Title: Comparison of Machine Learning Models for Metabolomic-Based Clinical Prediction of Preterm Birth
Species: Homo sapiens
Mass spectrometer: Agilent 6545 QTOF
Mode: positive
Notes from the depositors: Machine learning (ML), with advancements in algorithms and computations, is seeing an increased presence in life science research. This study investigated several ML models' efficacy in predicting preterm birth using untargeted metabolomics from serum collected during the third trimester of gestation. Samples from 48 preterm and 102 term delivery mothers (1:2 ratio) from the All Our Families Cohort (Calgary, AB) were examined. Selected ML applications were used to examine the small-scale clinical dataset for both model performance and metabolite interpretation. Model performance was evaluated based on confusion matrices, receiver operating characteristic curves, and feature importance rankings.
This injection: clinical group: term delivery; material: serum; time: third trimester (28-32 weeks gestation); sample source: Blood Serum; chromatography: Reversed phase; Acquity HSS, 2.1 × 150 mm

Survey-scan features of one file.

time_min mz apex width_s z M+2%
7.25 543.322 6.7e2 10 - -
7.25 263.088 5.9e2 4 - -
7.25 339.176 1.9e3 5 1 -
7.25 391.207 1.2e3 4 - -
7.25 441.207 5.6e2 4 - -
7.25 546.246 5.3e2 3 - -
7.26 309.166 2.9e3 4 1 -
7.26 531.282 1.4e3 3 1 -
7.26 261.144 8.1e2 7 - -
7.26 291.155 7.4e2 12 - -
7.26 358.181 7.2e2 3 - -
7.26 233.114 5.7e2 5 - -
7.26 309.128 5.3e2 4 - -
7.26 217.120 4.9e2 5 - -
7.26 150.072 1.5e3 5 - -
7.26 375.220 1.5e3 3 2 -
7.26 246.118 7.7e2 3 - -
7.26 253.104 5.9e2 4 - -
7.26 247.123 4.9e2 2 - -
7.27 521.261 2.2e3 3 1 -
7.27 188.000 1.5e3 5 - -
7.27 170.083 1.5e3 6 2 -
7.27 490.221 1.5e3 3 1 -
7.27 230.143 1.3e3 3 2 -
7.27 538.251 1.1e3 3 1 -
7.27 369.223 7.0e2 3 - -
7.27 112.990 6.0e2 6 - -
7.27 190.001 5.9e2 4 - -
7.27 459.290 5.5e2 3 - -
7.27 388.087 5.5e2 4 - -
7.27 364.116 5.3e2 3 - -
7.27 240.129 5.0e2 2 - -
7.27 318.075 4.9e2 5 - -
7.27 345.223 2.9e3 8 1 -
7.27 313.096 1.7e3 5 1 -
7.27 57.069 1.3e3 6 - -
7.27 327.140 1.1e3 6 - -
7.27 109.101 1.0e3 5 - -
7.27 145.122 6.5e2 4 - -
7.27 371.098 5.9e2 5 - -
7.28 172.028 1.9e3 5 - -
7.28 175.080 9.1e2 6 - -
7.28 220.162 7.7e2 4 - -
7.28 405.077 5.5e2 5 - -
7.28 440.247 5.3e2 10 - -
7.29 265.140 1.3e3 5 - -
7.29 208.169 1.1e3 4 - -
7.29 72.937 5.4e2 83 - -
7.30 157.083 7.0e2 10 - -
7.32 433.275 2.1e3 10 1 -
7.32 265.176 1.7e3 9 1 -
7.32 418.234 5.2e2 10 - -
7.34 186.956 6.9e2 8 - -
7.34 219.098 4.8e2 6 - -
7.34 84.960 1.3e3 91 - -
7.34 193.119 8.5e2 6 - -
7.34 255.156 6.2e2 5 - -
7.35 213.146 3.5e3 4 1 -
7.35 69.994 9.9e2 47 - -
7.35 167.142 8.1e2 4 - -
7.35 337.198 8.0e2 5 - -
7.36 477.300 1.2e3 10 1 -
7.36 329.194 6.3e2 4 - -
7.36 185.154 6.0e2 4 - -
7.36 239.127 9.2e2 4 - -
7.37 355.210 1.6e3 3 - -
7.37 249.109 1.5e3 10 - -
7.37 307.113 5.4e2 3 - -
7.37 411.176 5.1e2 3 - -
7.37 391.207 2.1e3 3 1 -
7.37 390.248 1.6e3 4 1 -
7.37 243.054 1.0e3 3 - -
7.37 353.190 5.5e2 13 - -
7.38 125.986 2.4e3 91 - -
7.38 271.049 1.2e3 3 - -
7.38 210.079 1.1e3 3 - -
7.38 206.088 9.4e2 3 - -
7.38 226.051 6.1e2 3 - -
7.38 91.007 6.0e2 4 - -
7.38 337.161 2.6e3 4 1 -
7.38 90.507 2.5e3 49 - -
7.38 311.182 2.4e3 5 1 -
7.38 216.097 1.4e3 3 - -
7.38 355.143 1.1e3 2 - -
7.38 169.053 1.1e3 2 - -
7.38 91.504 1.0e3 47 - -
7.38 90.976 4.8e2 10 - -
7.39 296.255 1.1e3 5 - -
7.39 199.180 7.8e2 3 - -
7.40 387.204 6.1e2 2 - -
7.40 158.153 5.0e2 3 - -
7.41 332.182 3.3e3 3 1 -
7.41 402.169 9.0e2 2 - -
7.41 112.990 8.9e2 9 - -
7.41 150.072 3.0e3 10 - -
7.41 315.163 8.9e2 3 - -
7.41 605.355 6.8e2 2 - -
7.41 151.566 5.3e2 8 - -
7.42 129.057 8.5e2 8 - -
7.42 86.517 5.4e2 2 - -
7.42 191.996 7.9e2 5 - -
7.42 350.204 6.6e2 4 - -
7.42 307.102 5.5e2 5 - -
7.42 366.682 5.2e2 5 - -
7.42 318.167 4.8e2 4 - -
7.43 371.097 3.1e3 5 1 -
7.43 188.000 2.7e3 7 - -
7.43 263.123 2.4e3 8 - -
7.43 367.171 2.3e3 5 1 -
7.43 248.117 1.8e3 5 - -
7.43 183.069 1.5e3 5 - -
7.43 230.247 7.1e2 5 - -
7.43 231.143 5.8e2 6 - -
7.43 283.128 4.8e2 6 - -
7.43 107.966 3.3e3 4 - -
7.43 240.129 2.8e3 5 2 -
7.43 388.087 2.6e3 5 1 -
7.43 355.194 2.1e3 4 - -
7.43 405.077 1.6e3 6 - -
7.43 365.124 1.6e3 4 - -
7.43 325.092 1.5e3 5 - -
7.43 319.082 1.5e3 6 - -
7.43 512.202 1.4e3 5 1 -
7.43 257.105 1.3e3 5 - -
7.43 456.282 1.3e3 4 2 -
7.43 243.941 1.2e3 4 - -
7.43 453.206 8.8e2 5 - -
7.43 606.238 8.7e2 5 - -
7.43 364.116 7.7e2 7 - -
7.43 226.950 7.1e2 5 - -
7.43 259.137 6.5e2 4 - -
7.43 401.219 5.9e2 6 - -
7.43 192.944 5.5e2 4 - -
7.43 362.898 5.3e2 3 - -
7.43 397.182 5.1e2 5 - -
7.44 309.127 3.3e3 7 - -
7.44 230.143 3.2e3 5 2 -
7.44 356.194 1.8e3 4 2 -
7.44 475.256 1.6e3 4 1 -
7.44 223.049 1.2e3 4 - -
7.44 511.232 9.8e2 4 - -
7.44 488.225 9.7e2 4 1 -
7.44 145.122 9.5e2 4 - -
7.44 140.068 9.1e2 11 - -
7.44 367.125 7.2e2 5 - -
7.44 574.172 7.0e2 4 - -
7.44 456.074 6.2e2 5 - -
7.44 277.921 6.1e2 4 - -
7.44 589.249 6.1e2 5 - -
7.44 179.069 5.5e2 5 - -
7.44 305.911 5.0e2 5 - -
7.44 326.117 4.9e2 5 - -
7.44 349.156 1.9e3 6 - -
7.44 190.001 1.6e3 5 - -
7.44 373.663 1.3e3 5 2 -
7.44 482.738 1.2e3 5 2 -
7.44 369.188 1.2e3 7 - -
7.44 357.192 9.4e2 4 2 -
7.44 623.228 7.3e2 5 - -
7.44 260.931 7.3e2 4 - -
7.44 377.191 6.1e2 6 - -
7.44 248.618 5.4e2 5 - -
7.44 472.209 5.1e2 4 - -
7.45 57.069 1.7e3 9 - -
7.45 109.101 1.4e3 8 - -
7.45 376.183 6.0e2 5 - -
7.45 525.254 6.2e2 5 - -
7.45 505.283 5.1e2 4 - -
7.46 276.156 1.8e3 4 - -
7.46 366.180 1.2e3 5 - -
7.46 321.083 8.6e2 6 - -
7.46 355.695 8.5e2 4 - -
7.46 361.127 5.2e2 5 - -
7.46 305.115 5.0e2 7 - -
7.46 473.065 4.8e2 6 - -
7.46 287.131 4.8e2 8 - -
7.47 304.150 5.7e2 8 - -
7.47 392.728 1.2e3 4 2 -
7.48 245.114 2.4e3 4 - -
7.48 313.197 8.3e2 5 - -
7.48 313.096 8.0e2 9 - -
7.48 387.233 7.8e2 8 - -
7.48 369.223 1.5e3 3 - -
7.48 290.268 1.3e3 4 - -
7.48 521.326 5.9e2 3 - -
7.49 172.027 2.2e3 9 - -
7.49 289.140 1.7e3 4 1 -
7.49 310.200 1.0e3 4 - -
7.49 409.182 8.5e2 5 - -
7.49 292.189 6.8e2 4 - -
7.49 319.150 5.8e2 4 - -
7.49 353.155 5.4e2 5 - -
7.50 303.155 1.0e3 4 - -
7.50 315.176 9.2e2 5 - -
7.50 359.202 9.1e2 6 - -
7.50 343.206 6.1e2 7 - -
7.50 355.171 5.7e2 4 - -
7.50 318.075 1.4e3 7 - -
7.50 293.135 1.3e3 5 - -
7.50 175.080 1.1e3 10 - -
7.50 365.155 1.1e3 4 - -
7.50 385.181 6.8e2 6 - -
7.50 150.090 6.3e2 4 - -
7.50 361.197 5.4e2 12 - -
7.50 211.169 5.0e2 5 - -
7.51 170.083 2.2e3 9 2 -
7.51 259.130 7.1e2 3 - -
7.52 251.124 3.1e3 8 1 -
7.52 263.161 2.4e3 4 - -
7.52 317.135 5.1e2 3 - -
7.52 235.130 9.2e2 5 - -
7.52 261.145 5.9e2 6 - -
7.53 295.186 1.2e3 3 - -
7.53 550.331 1.1e3 10 - -
7.53 311.146 9.4e2 6 - -
7.53 249.145 9.3e2 8 - -
7.53 243.158 6.5e2 4 - -
7.53 211.130 2.5e3 4 - -
7.53 293.171 1.4e3 7 - -
7.53 277.140 1.2e3 5 - -
7.53 403.228 7.1e2 8 - -
7.53 217.120 5.0e2 4 - -
7.53 813.515 4.8e2 10 - -
7.54 440.265 2.1e3 9 2 -
7.54 506.304 1.6e3 8 - -
7.54 572.344 7.7e2 9 - -
7.54 288.288 7.6e2 6 - -
7.54 528.318 1.4e3 9 2 -
7.54 233.106 7.5e2 3 - -
7.54 594.357 6.1e2 9 2 -
7.55 418.252 1.8e3 9 - -
7.55 484.291 1.7e3 9 2 -
7.55 462.780 9.4e2 9 - -
7.55 681.437 1.0e3 8 - -
7.55 572.845 5.6e2 9 - -
7.56 725.463 8.3e2 11 - -
7.56 367.209 7.4e2 8 - -
7.56 184.169 6.8e2 6 - -
7.57 462.278 2.0e3 8 - -
7.57 550.832 7.7e2 8 - -
7.57 769.489 5.9e2 11 - -
7.57 221.152 5.9e2 4 - -
7.57 396.239 1.6e3 9 2 -
7.57 393.187 1.2e3 4 1 -
7.57 506.806 8.3e2 8 - -
7.57 295.150 8.1e2 7 - -
7.57 418.754 7.8e2 9 - -
7.57 272.258 6.1e2 4 - -
7.58 309.144 1.1e3 5 - -
7.58 374.226 8.5e2 9 2 -
7.58 616.369 5.0e2 10 - -
7.59 637.411 8.8e2 9 - -
7.59 451.287 5.5e2 7 - -
7.60 302.213 2.2e3 3 1 -
7.60 158.153 2.0e3 4 - -
7.61 68.993 1.5e3 57 - -
7.61 139.111 6.4e2 4 - -
7.61 255.090 6.1e2 4 - -
7.62 423.197 1.8e3 5 1 -
7.62 148.562 1.2e3 4 - -
7.62 199.132 1.1e3 3 - -
7.62 239.161 6.6e2 3 - -
7.63 261.107 1.5e3 4 - -
7.63 289.176 1.1e3 4 - -
7.63 491.281 5.4e2 17 - -
7.65 409.218 2.7e3 4 1 -
7.65 421.181 2.6e3 4 1 -
7.65 172.169 6.2e2 5 - -
7.66 304.283 1.9e3 5 1 -
7.66 288.289 3.2e3 4 1 -
7.67 279.119 5.4e2 4 - -
7.68 286.143 2.0e3 4 1 -
7.68 447.255 6.1e2 17 - -
7.68 244.263 2.6e3 4 1 -
7.68 249.109 8.8e2 4 - -
7.68 236.164 5.7e2 5 - -
7.69 89.507 2.2e3 78 - -
7.69 277.140 1.8e3 4 - -
7.69 307.150 1.1e3 4 - -
7.69 219.135 5.3e2 6 - -
7.70 267.156 7.1e2 6 - -
7.70 315.215 6.9e2 4 - -
7.70 268.188 1.8e3 9 1 -
7.70 289.141 1.3e3 4 - -
7.71 181.122 8.7e2 4 - -
7.71 343.294 7.2e2 3 - -
7.71 206.117 6.4e2 4 - -
7.71 353.155 5.7e2 4 - -
7.71 203.103 1.7e3 4 - -
7.71 519.291 1.1e3 3 - -
7.72 241.177 9.2e2 4 - -
7.72 288.645 7.3e2 7 - -
7.73 253.140 1.1e3 4 - -
7.73 297.130 9.3e2 4 - -
7.73 231.062 6.1e2 4 - -
7.74 279.155 1.5e3 6 - -
7.74 331.114 5.9e2 4 - -
7.75 259.093 9.5e2 4 - -
7.75 333.165 8.8e2 7 - -
7.75 164.077 5.8e2 3 - -
7.75 271.189 2.8e3 3 1 -
7.75 289.200 2.6e3 3 1 -
7.75 184.590 1.4e3 3 - -
7.75 397.181 1.2e3 6 - -
7.76 208.133 3.1e3 4 1 -
7.78 441.207 1.4e3 4 - -
7.78 180.101 6.7e2 4 - -
7.79 363.212 1.6e3 4 1 -
7.79 302.267 1.0e3 4 - -
7.79 316.187 6.4e2 4 - -
7.80 255.167 1.1e3 5 - -
7.80 485.234 5.2e2 8 - -
7.81 165.091 6.0e2 3 - -
7.82 132.003 1.7e3 85 - -
7.82 237.145 1.5e3 5 - -
7.82 313.161 1.4e3 4 - -
7.82 281.172 1.1e3 12 - -
7.82 96.960 7.4e2 84 - -
7.83 309.165 9.1e2 5 - -
7.83 208.065 6.9e2 4 - -
7.83 160.956 6.9e2 85 - -
7.83 361.197 5.1e2 15 - -
7.84 242.284 1.2e3 3 - -
7.84 172.169 6.0e2 5 - -
7.84 405.187 1.8e3 4 1 -
7.85 244.263 3.2e3 4 1 -
7.85 119.067 5.7e2 3 - -
7.85 295.188 4.9e2 5 - -
7.85 461.272 6.7e2 3 - -
7.85 139.581 6.1e2 3 - -
7.85 209.114 5.0e2 15 - -
7.86 180.136 2.7e3 4 1 -
7.86 250.114 1.3e3 4 2 -
7.86 369.225 5.4e2 15 - -
7.86 443.262 5.3e2 3 - -
7.86 253.177 2.9e3 4 1 -
7.86 251.124 2.3e3 4 - -
7.86 601.364 7.1e2 10 2 -
7.87 411.197 1.6e3 4 1 -
7.87 579.363 1.2e3 12 - -
7.87 623.389 7.0e2 12 - -
7.87 393.187 6.8e2 4 - -
7.88 404.268 7.1e2 11 - -
7.89 535.338 1.9e3 11 - -
7.89 286.273 1.3e3 9 - -
7.89 293.135 8.7e2 5 - -
7.89 377.191 6.8e2 5 - -
7.89 200.164 5.5e2 3 - -
7.89 491.313 2.6e3 11 1 -
7.89 128.951 1.6e3 86 - -
7.89 448.293 6.8e2 12 - -
7.90 557.338 1.2e3 9 2 -
7.91 228.268 6.9e2 7 - -
7.91 535.827 6.8e2 12 - -
7.91 207.135 2.7e3 3 1 -
7.91 322.200 1.1e3 3 - -
7.91 491.801 9.4e2 9 - -
7.91 513.814 8.7e2 9 - -
7.91 579.853 6.5e2 10 - -
7.92 583.252 8.9e2 4 1 -
7.92 274.273 5.6e2 6 - -
7.92 289.140 5.1e2 4 - -
7.93 295.150 2.2e3 4 - -
7.93 469.286 1.6e3 11 1 -
7.93 513.312 1.6e3 10 - -
7.94 144.138 5.5e2 4 - -
7.94 90.976 4.8e2 14 - -
7.95 359.239 2.7e3 9 1 -
7.95 162.038 1.1e3 4 - -
7.95 447.775 7.6e2 11 - -
7.96 347.040 3.0e3 2 2 -
7.96 219.047 3.0e3 4 1 -
7.96 302.999 2.5e3 4 1 -
7.96 178.013 2.2e3 4 - -
7.96 179.014 2.1e3 4 2 -
7.96 459.067 1.5e3 5 1 -
7.96 129.001 1.5e3 4 - -
7.96 175.024 1.2e3 5 - -
7.96 180.011 1.1e3 3 2 -
7.96 315.212 1.0e3 5 - -
7.96 469.788 9.3e2 10 - -
7.96 319.989 8.9e2 4 - -
7.96 236.073 7.0e2 5 - -
7.96 266.520 5.9e2 3 - -
7.96 150.016 3.0e3 4 - -
7.96 171.026 9.2e2 5 - -
7.96 413.135 6.6e2 7 - -
7.96 125.005 5.6e2 4 - -
7.96 159.019 5.0e2 4 - -
7.97 302.268 2.6e3 4 1 -
7.97 180.963 2.2e3 4 - -
7.97 249.109 1.3e3 4 1 -
7.97 158.519 1.2e3 5 - -
7.97 150.513 1.0e3 4 - -
7.97 328.150 8.3e2 3 - -
7.97 259.533 8.1e2 3 - -
7.97 239.020 6.3e2 3 - -
7.97 151.510 5.4e2 2 - -
7.97 284.044 4.8e2 3 - -
7.97 178.515 4.8e2 5 - -
